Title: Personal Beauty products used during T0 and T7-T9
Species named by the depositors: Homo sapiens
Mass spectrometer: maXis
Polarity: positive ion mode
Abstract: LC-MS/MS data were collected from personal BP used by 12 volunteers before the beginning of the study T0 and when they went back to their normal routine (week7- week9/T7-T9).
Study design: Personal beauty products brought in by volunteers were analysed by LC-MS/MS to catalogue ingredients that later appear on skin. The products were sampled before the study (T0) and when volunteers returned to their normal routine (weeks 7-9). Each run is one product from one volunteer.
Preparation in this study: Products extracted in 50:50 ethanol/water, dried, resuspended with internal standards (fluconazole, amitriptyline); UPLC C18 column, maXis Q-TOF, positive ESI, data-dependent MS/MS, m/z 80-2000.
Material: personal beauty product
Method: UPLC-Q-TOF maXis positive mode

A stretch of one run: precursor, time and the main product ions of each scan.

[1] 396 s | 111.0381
97.026 100
96.011 87
109.117 60

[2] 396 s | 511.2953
245.077 100
246.079 50
413.261 29
240.861 24
289.107 22
221.182 21
122.971 21
290.227 21
307.220 21
121.098 21

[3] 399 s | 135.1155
98.988 100
135.116 95
93.072 88
108.088 86
107.083 80

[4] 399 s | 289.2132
289.214 100
101.956 15
99.040 14
220.931 14
192.179 13
124.080 12
179.069 11
270.112 11
112.896 10
115.071 10

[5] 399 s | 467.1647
245.080 100
373.224 19
135.079 18
261.008 18
444.161 17
426.180 17
177.047 17
362.957 16
381.030 16
377.144 16

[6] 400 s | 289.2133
289.215 100
221.034 15
81.073 13
273.168 13
216.146 11
193.156 11
223.099 10
179.068 9
220.012 9
191.180 9

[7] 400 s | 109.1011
98.511 100
109.099 55
98.429 45
99.012 33
87.001 32
99.527 23
97.512 20
84.320 12
87.499 7

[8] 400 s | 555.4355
289.212 100
553.354 28
290.220 26
511.009 25
499.192 23
471.130 21
287.199 19
552.365 19
291.152 19
268.845 18

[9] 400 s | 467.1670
245.078 100
246.080 35
175.113 20
373.205 19
305.133 17
391.057 16
364.959 16
198.105 15
245.109 14
425.228 14

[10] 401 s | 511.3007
245.077 100
246.086 26
508.327 17
244.241 12
245.110 11
255.100 11
491.303 10
290.217 10
246.115 10
408.418 10

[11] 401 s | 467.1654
245.078 100
246.080 24
464.297 12
465.312 11
208.901 10
351.198 10
154.821 9
317.022 9
245.174 8
187.043 8

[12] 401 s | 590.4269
590.423 100
165.091 91
573.395 64
289.217 63
290.215 62
133.092 56
117.093 51
300.962 51
91.058 50
221.975 50

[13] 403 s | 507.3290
507.329 100
329.204 19
258.100 17
489.121 16
268.087 14
287.248 14
341.204 14
344.986 14
434.237 14
117.080 14

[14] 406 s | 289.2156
289.212 100
99.044 61
159.062 35
140.069 30
239.111 24
169.193 22
100.052 21
177.050 21
191.177 21
263.084 19

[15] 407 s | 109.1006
109.099 100
98.511 100
97.522 33
77.999 29
98.532 27
89.506 22
98.339 8

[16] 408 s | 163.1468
163.146 100
81.068 42
131.968 35
95.088 28
119.011 27
107.083 25
121.100 22
84.957 16
135.118 14

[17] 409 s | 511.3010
245.077 100
509.317 46
246.081 30
289.214 19
491.310 19
219.205 15
443.508 13
442.922 13
474.858 13
276.709 12

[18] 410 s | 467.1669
245.078 100
177.129 26
451.320 24
217.197 23
333.133 23
157.085 20
291.207 19
208.025 19
365.278 18
452.322 18

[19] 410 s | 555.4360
289.214 100
333.240 69
236.900 43
89.064 40
533.199 40
517.289 36
213.013 34
113.963 32
131.088 30
287.195 30

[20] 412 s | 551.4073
287.198 100
288.204 36
289.209 21
220.176 17
125.028 15
288.229 14
518.995 14
526.983 14
289.233 14
327.061 14

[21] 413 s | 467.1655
245.078 100
121.098 32
217.161 28
207.066 27
243.214 27
89.061 26
241.197 25
419.150 25
451.351 25
177.120 24

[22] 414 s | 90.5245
88.022 100
90.526 44
79.014 39
83.383 4

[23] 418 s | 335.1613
335.161 100
293.164 54
319.289 50
232.108 48
313.157 44
200.952 39
250.857 38
140.997 36
322.954 36
141.990 35

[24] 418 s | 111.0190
99.012 100
87.001 62

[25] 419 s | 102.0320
88.022 100
97.028 28
100.032 17
88.000 12

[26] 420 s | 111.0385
99.009 100
88.024 67
98.006 66
90.006 59
87.001 50
97.024 47
108.019 14

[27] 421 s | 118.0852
118.085 100
84.003 15

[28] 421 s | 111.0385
87.003 100
88.024 63
97.028 56
100.010 46
100.067 38
91.022 10

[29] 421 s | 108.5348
105.009 100
87.006 97
98.010 94
90.944 74

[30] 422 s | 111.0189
96.005 100
99.008 100
88.018 89
87.003 88
109.017 65
